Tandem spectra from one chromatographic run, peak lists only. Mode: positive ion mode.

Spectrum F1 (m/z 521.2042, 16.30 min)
81.0682/11
85.0603/12
104.1098/8
105.0664/7
131.0532/8
137.1318/33
138.1388/6
147.1168/19
165.0909/14
165.1273/100
166.1322/18
205.1031/10
219.0290/11
255.0583/8
259.0997/8
285.0867/8
295.0643/8
313.0685/8
315.2272/8
321.0770/12
339.0819/7
373.2147/6
383.1569/15
401.1623/10
419.1564/8
457.1866/6
475.2297/7
503.2208/13

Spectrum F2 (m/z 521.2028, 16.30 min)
79.0541/6
81.0688/9
85.0637/8
95.0853/9
107.0815/9
109.0942/9
131.0471/14
132.0734/6
137.1053/7
137.1340/45
147.1215/14
159.1126/10
165.1277/100
166.1325/12
177.0854/6
183.1319/6
205.0833/6
219.0244/7
228.1053/7
255.0754/10
285.0700/15
293.0896/6
339.0892/7
446.2576/6
493.2269/6
503.2211/10
504.1899/7
519.2034/6

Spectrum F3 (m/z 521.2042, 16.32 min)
81.0695/7
82.0744/8
85.0652/12
95.0840/12
107.0859/10
131.0486/19
137.1315/41
147.1173/12
149.1294/10
163.1087/8
165.1251/100
166.1325/23
219.0280/8
219.1564/6
221.1480/7
249.1434/8
285.0685/17
287.0985/8
293.0841/8
313.0748/9
341.1414/7
383.1497/11
401.1492/8
475.2130/7
483.2778/7
487.2202/7
503.2073/8
519.1762/7

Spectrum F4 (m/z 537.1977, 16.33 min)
81.0692/25
85.0597/5
95.0849/10
105.0672/4
107.0839/8
109.0996/13
131.0505/14
137.1336/100
138.1376/18
147.0428/6
147.1153/26
149.0583/5
165.1277/29
183.1383/9
271.0579/11
311.0537/25
312.0543/5
337.0695/29
338.0769/5
363.0732/6
417.1218/10
418.1297/5
491.2011/8
492.1940/5
501.1885/11
503.1782/4
519.2004/18
520.2028/5

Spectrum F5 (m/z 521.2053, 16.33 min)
81.0693/18
107.0836/12
109.0658/8
109.0988/6
131.0513/11
137.1322/30
138.1325/10
147.1196/14
165.1272/100
166.1309/23
193.0167/6
225.0476/6
227.0644/6
237.0939/7
255.0729/7
285.0844/23
293.0791/6
293.1647/6
313.0709/11
321.0773/6
339.0947/6
357.1019/11
383.1615/8
384.1590/7
457.2047/7
485.1906/9
503.2006/14
504.2138/9

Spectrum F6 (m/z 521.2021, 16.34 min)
81.0694/16
107.0876/8
109.1016/6
137.1315/25
138.1327/7
147.1199/10
148.1211/5
165.1267/100
166.1292/23
183.1387/5
209.1485/5
219.0258/10
249.1401/6
255.0829/5
259.0949/6
285.0700/5
293.1422/5
313.0748/9
321.0739/7
339.1109/7
383.1347/13
383.2318/5
401.1635/6
457.1869/6
458.2046/5
485.1984/5
503.1958/10
504.2075/6

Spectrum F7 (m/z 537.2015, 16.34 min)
81.0697/13
85.0638/3
95.0851/10
107.0850/6
109.1000/4
121.0999/3
137.1316/100
138.1337/12
147.0446/8
147.1141/11
165.1276/23
183.1375/11
249.1461/4
271.0572/12
311.0562/27
312.0516/6
319.1535/4
335.0486/4
337.0676/27
338.0905/6
417.1256/4
491.1950/10
492.2136/4
501.1954/6
519.1920/17
519.2923/3
520.1995/6
521.2188/3

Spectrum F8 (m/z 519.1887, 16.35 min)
82.0741/5
93.0716/6
104.1149/5
107.0834/8
109.1032/8
137.1312/38
147.0502/6
147.1183/9
165.1268/100
179.0999/6
219.0298/6
255.0695/6
271.0749/6
285.0740/9
295.0598/9
313.0636/5
319.0634/5
321.0757/5
339.0740/7
357.0907/5
363.0478/7
383.1471/5
397.2190/6
406.2197/5
467.2387/5
485.2067/5
501.2155/9
503.2056/8

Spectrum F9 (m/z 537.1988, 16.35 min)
81.0692/24
85.0635/7
95.0841/9
107.0857/6
131.0508/4
137.1324/100
138.1353/13
147.1198/14
165.1261/29
166.1267/5
183.1372/19
271.0623/7
311.0540/42
312.0566/6
319.1550/6
335.0611/4
337.0703/22
338.0742/7
363.0503/7
417.1255/11
417.1774/5
491.1934/10
501.1984/16
501.2968/4
502.1901/10
519.1988/12
520.2040/8
520.2576/6

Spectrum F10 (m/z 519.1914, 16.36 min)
79.0727/4
81.0705/5
95.0814/5
107.0857/7
131.0448/6
137.1311/29
147.1200/5
165.1269/100
166.1295/7
219.0221/5
233.1803/4
249.1510/4
255.0578/6
285.0754/6
286.1026/4
287.2858/4
295.0662/7
313.0638/6
339.1242/5
357.0775/5
363.0486/5
383.1582/9
397.2237/4
457.1865/4
485.2121/4
501.2136/6
503.2022/13
504.2160/5

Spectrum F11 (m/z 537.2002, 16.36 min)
81.0693/25
85.0639/5
95.0841/8
105.0656/4
107.0884/8
109.1009/7
131.0472/4
137.1324/100
138.1353/7
147.0459/5
147.1153/16
165.1263/21
166.1288/4
183.1372/10
271.0604/6
311.0543/29
312.0526/8
319.1600/5
337.0697/21
338.0785/6
363.0486/10
417.1320/12
491.1982/9
492.2080/4
501.1925/12
502.1871/7
519.1985/18
520.2006/9

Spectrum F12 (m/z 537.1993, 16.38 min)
81.0693/26
95.0868/6
107.0882/4
109.0656/4
109.1017/8
137.1315/100
138.1354/15
147.1198/6
165.1269/28
166.1345/3
183.1379/16
271.0593/12
283.0597/3
311.0546/34
312.0548/4
319.1500/8
337.0712/27
338.0775/5
355.0818/4
363.0506/7
417.1304/10
417.1740/8
491.2120/4
491.2896/3
501.1858/18
502.1839/6
519.1931/16
520.2061/8

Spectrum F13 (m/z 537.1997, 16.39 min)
81.0695/21
85.0644/5
95.0852/8
107.0853/5
109.1021/7
137.1327/100
138.1347/14
147.1170/10
155.1403/3
165.1283/27
166.1449/3
183.1383/12
184.1348/4
271.0583/8
311.0523/32
312.0612/6
319.1569/4
337.0689/18
338.0706/5
355.0776/4
363.0542/4
417.1318/7
491.2025/5
492.2104/3
501.1911/12
502.2038/4
519.1943/17
520.2143/8

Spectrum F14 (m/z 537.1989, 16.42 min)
69.0686/3
81.0698/20
85.0645/4
95.0861/6
107.0855/6
109.0639/3
109.1013/4
123.0788/3
137.1321/100
138.1383/9
147.1168/13
165.1275/33
183.1412/12
271.0625/5
283.0610/4
311.0558/35
312.0571/8
319.1600/4
337.0666/28
338.0656/5
363.0534/5
389.1339/3
417.1346/9
491.2106/6
501.1866/19
502.1885/6
519.1954/17
520.2033/6

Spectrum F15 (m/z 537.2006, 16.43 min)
81.0694/19
85.0641/3
95.0851/9
107.0835/8
109.0991/7
137.1327/100
138.1344/11
147.1165/15
165.1259/25
166.1296/5
183.1358/14
249.1423/3
271.0615/7
283.0557/5
311.0534/35
312.0594/4
337.0707/26
338.0748/4
355.0782/3
363.0523/8
364.0592/3
417.1281/7
435.1494/4
491.1961/8
501.1848/12
502.2102/6
519.2049/21
520.2139/6

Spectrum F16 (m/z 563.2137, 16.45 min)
81.0684/14
85.0686/6
129.0128/6
137.1301/28
147.1131/8
165.1312/30
183.1391/5
291.0579/6
311.1193/8
327.1191/5
347.0456/9
373.1258/6
383.1516/11
384.1606/8
401.1594/100
402.1540/32

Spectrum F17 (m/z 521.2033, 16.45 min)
81.0682/14
95.0830/9
107.0846/10
131.0508/18
137.1313/81
147.1182/15
165.1276/100
166.1328/14
183.1373/11
184.0710/10
219.0248/14
249.1428/10
255.0648/22
295.0592/43
297.0775/16
321.0749/34
323.0923/11
339.0918/13
383.1469/14
401.1574/40
402.1523/11
475.2273/11
485.1979/11
487.2075/18
501.2305/14
502.2317/10
503.2092/30
504.2056/12

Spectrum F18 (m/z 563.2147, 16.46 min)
81.0704/10
85.0612/8
109.1012/4
137.1319/39
138.1324/7
147.1265/5
165.1231/23
181.1198/6
183.1395/5
189.0569/5
214.0856/4
219.0562/4
247.1315/4
299.1089/4
319.0721/4
321.0769/6
347.0405/5
348.0835/5
364.2195/5
383.1447/8
383.2548/5
393.1211/4
401.1556/100
402.1628/34
403.1587/8
419.1432/4
434.4584/4
485.1923/4

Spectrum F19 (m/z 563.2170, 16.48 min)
81.0682/8
95.0838/4
96.0877/2
107.0848/3
137.1327/26
138.1352/2
147.0470/3
147.1180/5
151.1113/2
165.1272/12
183.1373/5
245.0082/4
299.0916/4
321.0707/4
347.0531/6
366.1508/3
373.1567/3
375.1373/2
383.1514/11
384.1618/2
385.1776/3
401.1581/100
402.1590/29
403.1654/4
404.1701/2
457.1866/2
461.1800/3
503.2063/5

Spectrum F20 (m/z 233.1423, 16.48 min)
81.0694/5
91.0515/4
93.0665/6
95.0130/100
96.0191/5
97.0260/6
105.0690/5
107.0889/5
109.0643/13
115.0602/5
117.0712/5
128.0523/4
131.0490/3
131.0841/8
132.0547/4
143.0791/3
144.0493/4
145.0992/13
147.1159/3
155.0882/3
157.0957/4
171.1141/4
173.0988/5
177.0906/20
185.0874/4
215.1703/5

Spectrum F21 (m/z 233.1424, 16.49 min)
67.0532/2
79.0538/3
81.0692/10
91.0538/5
93.0689/4
95.0123/100
95.0832/3
96.0163/5
97.0251/3
105.0710/5
107.0846/4
109.0639/16
110.0678/3
121.1018/2
129.0675/5
131.0832/7
135.0746/2
145.1007/6
157.0988/4
159.0775/2
169.0700/2
177.0906/14
178.0995/3

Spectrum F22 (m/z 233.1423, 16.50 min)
79.0542/5
81.0317/4
81.0689/12
82.0719/2
91.0541/5
93.0700/3
95.0123/100
95.0482/7
95.0871/2
96.0148/4
97.0284/3
105.0699/5
107.0482/2
107.0847/5
109.0653/19
110.0656/3
119.0850/4
121.0646/2
131.0469/2
131.0843/6
145.1019/8
149.0960/2
155.0883/2
157.1020/5
159.0814/3
173.0954/2
177.0911/24
178.0932/3

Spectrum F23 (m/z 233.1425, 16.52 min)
79.0539/4
81.0322/3
81.0688/9
91.0539/4
93.0709/4
95.0125/100
95.0845/2
96.0152/5
97.0279/3
105.0696/5
107.0844/4
109.0641/16
119.0870/2
121.0995/2
131.0840/5
142.0768/2
145.0996/7
157.1020/3
159.0779/3
173.0956/2
177.0911/21

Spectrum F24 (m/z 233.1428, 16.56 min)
79.0536/4
81.0331/3
81.0693/11
91.0545/4
93.0695/4
95.0125/100
96.0152/5
97.0277/3
105.0689/5
107.0844/4
109.0644/21
115.0540/2
119.0856/2
129.0700/3
131.0849/6
145.1013/7
155.0844/2
157.1016/3
159.0807/2
173.0948/3
177.0901/23
178.0936/3

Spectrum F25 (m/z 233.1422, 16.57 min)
79.0535/4
81.0328/3
81.0693/11
91.0540/5
93.0693/4
95.0122/100
96.0155/5
97.0283/3
105.0695/5
107.0484/2
107.0843/4
109.0644/20
117.0696/2
119.0842/2
129.0698/2
131.0845/5
135.0802/2
145.1002/6
155.0844/3
157.1004/4
159.0797/2
161.0954/2
173.0957/3
177.0903/24
178.0930/2

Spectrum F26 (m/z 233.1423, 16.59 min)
79.0534/4
81.0328/2
81.0688/11
91.0536/4
93.0696/4
95.0123/100
96.0157/4
97.0278/3
105.0697/4
107.0847/4
109.0642/19
119.0844/2
129.0687/2
131.0853/5
143.0840/2
145.1001/7
155.0837/3
157.0998/4
159.0800/2
161.0957/2
173.0961/3
177.0903/23
178.0939/2

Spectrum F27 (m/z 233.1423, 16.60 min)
79.0537/4
81.0333/3
81.0691/11
91.0540/4
93.0695/4
95.0124/100
95.0858/2
96.0158/5
97.0278/3
105.0698/5
107.0490/2
107.0856/4
109.0645/20
117.0684/3
119.0853/2
129.0696/3
131.0841/5
145.1005/7
155.0855/2
157.1004/4
159.0804/2
173.0951/3
177.0905/24
178.0940/3

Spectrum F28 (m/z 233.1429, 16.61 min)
79.0532/4
81.0328/3
81.0696/11
91.0536/4
93.0694/4
95.0125/100
96.0167/4
97.0275/3
105.0693/5
107.0479/2
107.0853/4
109.0646/20
115.0534/2
117.0686/2
119.0846/2
129.0681/2
131.0857/5
145.1013/7
149.0964/2
155.0851/3
157.1021/4
159.0800/3
173.0959/3
177.0902/26
178.0940/3

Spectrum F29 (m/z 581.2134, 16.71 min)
79.0926/6
81.0699/16
95.0858/7
107.0801/5
137.1319/100
138.1400/10
163.0623/5
165.1288/43
166.1310/6
183.1390/25
295.0700/5
299.3022/5
321.0767/7
363.0881/5
363.1641/5
381.0993/15
382.1068/7
401.1412/6
402.1486/7
407.0685/8
445.1528/6
461.1464/9
522.2072/7
545.1682/8
545.2316/11
546.2150/12
563.2266/11
564.2271/7

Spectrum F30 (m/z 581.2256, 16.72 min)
81.0732/6
93.0649/5
95.0831/9
107.0817/8
137.1324/100
138.1345/9
147.1187/17
165.1295/47
166.1292/16
183.1372/23
321.0802/9
365.0746/6
381.0858/14
401.1325/9
407.0713/6
444.1776/5
457.1904/6
458.2213/6
461.1565/8
462.2061/5
503.2111/5
504.1844/6
535.2156/8
545.2150/21
546.2159/7
546.2883/5
563.2206/17
564.2260/7

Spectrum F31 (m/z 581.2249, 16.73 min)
81.0684/16
107.0830/7
137.1332/100
138.1366/20
147.1166/13
165.1254/44
166.1280/7
183.1351/28
184.1370/4
295.0741/6
313.0974/4
321.0745/9
322.0990/3
355.0658/4
363.1570/7
381.1028/14
401.1349/7
402.1617/4
407.0724/8
443.1575/4
461.1565/7
475.2339/4
485.1807/4
503.2083/5
535.2418/5
545.2194/8
563.2280/10
564.2288/9

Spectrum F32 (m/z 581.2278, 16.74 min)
81.0702/25
85.0628/11
95.0843/10
105.0694/6
107.0829/13
137.1320/100
138.1335/19
147.1164/16
165.1282/46
166.1263/14
183.1355/28
321.0794/16
373.1346/5
379.0846/4
381.0973/24
382.1047/5
401.1394/7
407.0846/5
443.1456/6
461.1627/13
475.2046/8
503.1989/6
503.2455/8
527.1991/5
545.2088/9
546.2274/7
563.2318/17
564.2204/5

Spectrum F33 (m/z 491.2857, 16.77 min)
137.1355/6
146.0414/6
165.1297/36
177.0538/100
178.0570/11
229.1373/5
427.2869/5
473.1884/6
475.2656/7

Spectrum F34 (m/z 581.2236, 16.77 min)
81.0704/16
95.0850/10
107.0862/6
109.1017/8
137.1319/100
138.1350/8
147.1153/10
165.1278/37
166.1279/6
183.1390/15
295.0648/3
321.0771/8
363.0887/3
381.0947/11
382.1026/5
401.1530/3
457.2036/3
461.1573/6
461.2098/4
475.2418/3
485.2011/4
504.1807/4
527.1989/3
535.2239/4
545.2161/13
546.2261/5
563.2259/14
564.2308/6

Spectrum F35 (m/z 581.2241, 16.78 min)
81.0693/15
85.0640/9
95.0843/13
107.0879/6
109.0990/7
137.1327/100
138.1342/13
147.1146/13
165.1263/41
166.1315/4
183.1382/22
295.0633/5
319.0509/4
321.0722/10
322.0902/4
363.0866/5
381.0966/14
382.0991/5
401.1432/5
443.1591/4
461.1640/6
475.2092/6
503.2054/6
527.2326/4
545.2173/13
546.2153/4
563.2192/17
564.2294/8

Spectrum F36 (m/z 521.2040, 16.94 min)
81.0683/7
85.0644/8
95.0798/6
104.1053/13
105.0703/9
107.0865/10
108.0903/4
137.1333/15
143.0845/4
147.0759/6
147.1129/11
165.1272/100
166.1298/15
183.1412/5
184.0758/13
193.0386/6
219.1228/8
221.1512/5
236.1535/4
249.1542/9
268.1724/5
285.0810/4
313.0647/9
323.0842/5
383.2648/4
487.3184/4
503.2823/5
519.2060/5

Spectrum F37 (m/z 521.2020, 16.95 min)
81.0728/3
93.0708/5
95.0827/4
104.1076/6
105.0315/2
105.0678/4
107.0865/11
137.1320/17
138.1300/4
147.1172/9
165.1265/100
166.1310/16
167.0319/3
175.0825/3
177.1387/4
184.0738/9
203.1851/4
251.1788/2
268.1848/4
285.0776/5
313.0782/3
321.0784/3
323.1000/4
339.0934/2
339.3307/3
487.2142/4
503.2161/3
505.2176/3

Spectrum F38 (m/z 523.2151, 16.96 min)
81.0687/24
85.0657/6
93.0646/4
104.1058/10
105.0715/6
107.0825/6
109.0615/5
109.0987/4
137.1334/35
147.0821/4
147.1152/12
163.1026/5
165.1271/100
166.1313/24
183.1397/5
184.0732/22
184.1309/5
221.1650/4
249.1460/5
297.0774/4
313.0695/6
323.0889/10
403.1843/4
428.4919/4
477.2470/5
487.2008/5
503.2137/5
505.2188/4

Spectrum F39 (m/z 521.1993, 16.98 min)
81.0680/4
85.0639/2
95.0828/4
104.1056/5
105.0737/3
107.0836/4
109.0658/2
110.1011/2
137.1333/17
138.1356/2
147.0771/3
147.1188/11
148.1290/3
165.1261/100
166.1295/11
183.1355/3
184.0722/4
221.1571/3
249.1534/5
313.0700/8
323.0814/4
487.2058/3
505.2082/2

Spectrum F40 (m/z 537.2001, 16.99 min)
77.0474/6
81.0692/40
85.0651/6
95.0843/17
109.0657/10
109.0964/13
133.0934/7
137.1318/100
138.0859/6
138.1386/9
147.0793/7
147.1180/22
163.1039/6
165.1256/53
166.1307/10
183.1360/16
221.1708/6
265.1429/6
337.0678/29
363.0182/7
417.1405/12
491.2122/6
492.2238/8
501.2214/16
502.2007/6
519.1990/43
520.1937/17
520.2864/7

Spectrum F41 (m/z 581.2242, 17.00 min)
81.0681/18
95.0896/7
107.0855/6
109.0988/11
137.1321/100
138.1327/16
147.1175/12
148.1243/5
165.1266/29
183.1411/22
220.0394/6
288.0996/5
315.0810/8
321.0666/17
355.0818/15
356.0531/6
369.0994/5
381.0951/35
407.0883/6
443.1717/6
457.2031/6
461.1598/11
461.2080/8
545.2221/15
545.3554/7
563.2309/25
563.2941/13
564.2310/7

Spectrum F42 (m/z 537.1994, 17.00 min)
81.0700/20
95.0860/7
105.0664/5
107.0862/5
109.1027/9
127.0945/5
137.1328/100
138.1372/12
147.1177/16
165.1269/47
166.1285/8
183.1413/11
249.1497/4
265.1395/4
309.0709/5
311.0462/4
337.0662/29
338.0680/4
355.0798/4
363.0485/5
389.1500/6
417.1341/5
491.2083/8
501.1952/11
502.1897/5
519.1961/25
520.1970/14
521.2177/5

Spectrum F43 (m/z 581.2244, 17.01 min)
81.0684/22
85.0646/7
95.0858/8
107.0854/9
109.1034/9
137.1317/100
138.1351/6
147.1140/13
148.1311/4
165.1291/37
183.1329/33
315.0795/6
321.0714/12
321.1165/6
323.1414/4
355.0785/15
381.0915/21
382.0985/5
407.0701/9
443.1320/4
461.1574/7
527.1956/5
528.2194/5
545.2091/10
546.2386/5
563.2301/22
564.2273/14
564.2945/8

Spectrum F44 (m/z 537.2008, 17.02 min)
67.0557/4
81.0700/14
85.0621/5
95.0864/7
105.0790/3
107.0835/6
109.0618/3
109.1021/7
137.1324/100
138.1353/13
147.1165/12
148.1270/4
165.1273/34
166.1282/5
183.1386/17
309.0642/3
319.0569/3
337.0671/24
338.0711/6
363.0468/5
373.1457/3
417.1313/6
473.1908/4
491.2131/4
492.2148/5
501.1823/11
519.2009/33
520.1932/11

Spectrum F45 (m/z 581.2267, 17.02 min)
81.0692/25
85.0619/5
95.0828/8
107.0855/5
137.1322/100
138.1368/11
147.1167/11
165.1266/38
166.1297/4
183.1367/23
184.1355/4
283.1432/4
315.0847/5
321.0764/10
355.0785/10
363.0949/6
365.1470/4
381.0968/19
382.1087/4
402.1497/4
461.1440/6
503.2407/7
535.2229/8
545.2131/17
546.2104/5
563.2179/21
564.2273/10
581.2352/5

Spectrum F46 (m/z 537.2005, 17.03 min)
81.0690/22
82.0739/3
85.0619/3
95.0849/11
107.0858/8
109.0647/5
109.1020/9
123.1158/3
131.0489/3
137.1319/100
138.1367/11
147.1149/13
165.1268/33
166.1250/3
183.1362/12
309.0903/3
311.0623/3
337.0733/23
338.0762/4
363.0569/4
389.1488/2
417.1306/8
491.2083/7
501.1879/11
502.1865/3
519.1965/36
520.2049/13
521.2067/4

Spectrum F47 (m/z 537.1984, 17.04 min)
81.0695/21
85.0632/3
95.0854/9
105.0684/4
107.0845/7
109.0651/3
109.1020/11
137.1320/100
138.1353/9
147.1148/17
165.1255/48
166.1374/6
183.1350/13
249.1449/3
271.0489/3
311.0551/4
319.0615/3
337.0689/21
338.0719/8
363.0454/5
399.1162/3
417.1285/8
473.1900/3
491.1977/6
501.1795/8
502.1910/3
519.2001/36
520.1931/15

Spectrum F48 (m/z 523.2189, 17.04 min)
81.0696/14
95.0859/4
104.1065/8
105.0690/4
107.0844/13
109.0993/6
129.0658/3
137.0930/3
137.1314/41
138.1378/6
147.1142/11
147.1394/5
165.1276/100
166.1304/24
167.1245/3
183.1363/6
184.0708/8
203.1797/4
221.1548/5
249.1486/6
313.0659/6
321.0763/3
323.0901/11
476.2633/3
487.2071/4
504.2200/3
505.2113/4
505.2910/4

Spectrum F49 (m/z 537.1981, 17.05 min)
81.0683/27
85.0653/3
95.0883/7
107.0834/9
109.0672/3
109.1016/7
127.0747/5
137.1313/100
138.1365/10
147.0816/3
147.1137/10
148.1201/3
165.1255/43
166.1308/8
183.1383/10
183.1674/4
283.0560/3
311.0511/4
319.0667/3
337.0717/18
338.0724/6
417.1380/3
418.1807/4
483.2433/3
491.1979/6
501.1883/9
519.1955/30
520.2023/15

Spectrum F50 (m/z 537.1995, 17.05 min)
81.0691/24
85.0681/4
95.0849/10
105.0692/6
107.0838/6
109.1019/8
137.1314/100
138.1345/13
147.1159/17
163.1136/5
165.1254/41
166.1318/7
183.1374/18
221.1610/4
309.0685/5
311.0629/4
319.0653/5
337.0675/26
338.0696/7
363.0469/4
417.1249/7
473.1904/4
491.2005/7
501.1783/10
502.1868/4
519.2011/34
520.2055/12
520.3057/4

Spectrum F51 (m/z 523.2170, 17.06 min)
81.0676/10
95.0863/5
104.1051/9
105.0683/5
107.0836/6
108.0909/7
121.1008/6
131.0595/5
137.1309/64
138.1327/6
147.1171/18
165.1272/100
166.1307/27
183.1418/7
184.0750/9
249.1432/8
305.0748/6
313.0675/5
323.0892/14
324.0912/5
349.0643/5
403.1768/6
487.2059/8
488.2063/6
503.1971/5
504.2066/6
505.2217/9
506.2197/8

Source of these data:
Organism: Eremophila alternifolia
Mass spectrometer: micrOTOF-Q II
Setting: eremean
Phylogenetic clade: ag
Material: leaf extract
Data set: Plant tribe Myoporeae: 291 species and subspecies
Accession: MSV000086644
